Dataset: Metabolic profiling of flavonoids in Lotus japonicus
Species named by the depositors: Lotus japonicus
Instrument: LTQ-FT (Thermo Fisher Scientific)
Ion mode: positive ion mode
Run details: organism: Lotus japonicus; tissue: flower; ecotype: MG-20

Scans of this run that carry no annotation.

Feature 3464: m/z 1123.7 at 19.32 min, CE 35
994.5:8 1065.6:100 1066.7:57 1067.6:17 1095.7:4 1105.6:23 1106.7:13 1107.7:5

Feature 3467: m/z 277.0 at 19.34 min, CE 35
163.1:6 260.0:100 261.0:7

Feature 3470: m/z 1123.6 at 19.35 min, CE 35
994.5:8 995.6:5 1065.6:100 1066.6:56 1067.7:18 1105.6:23 1106.6:14 1107.7:5

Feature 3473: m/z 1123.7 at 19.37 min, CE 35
994.6:7 995.6:4 1065.7:100 1066.6:60 1067.7:18 1105.6:24 1106.7:14 1107.7:6

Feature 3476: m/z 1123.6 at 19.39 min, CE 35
994.6:6 1065.6:100 1066.6:59 1067.7:18 1105.6:23 1106.7:15 1107.7:6

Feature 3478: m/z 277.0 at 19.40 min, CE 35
98.1:47 163.0:6 260.1:100 261.1:7

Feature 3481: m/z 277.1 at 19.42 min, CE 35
98.0:69 162.9:4 260.0:100 261.1:8

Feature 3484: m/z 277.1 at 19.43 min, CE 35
98.0:85 260.0:100 261.1:6

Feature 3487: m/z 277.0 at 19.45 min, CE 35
98.0:100 260.1:91 261.2:8

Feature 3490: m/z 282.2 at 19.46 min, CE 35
103.2:6 185.1:100 186.2:11 239.5:5 242.3:11 252.0:12 255.5:6 264.1:7 265.1:5 272.8:8

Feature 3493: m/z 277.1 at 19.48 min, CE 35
98.0:100 99.0:4 260.1:82 261.2:5

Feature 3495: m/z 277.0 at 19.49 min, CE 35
98.0:100 260.1:81 261.2:5
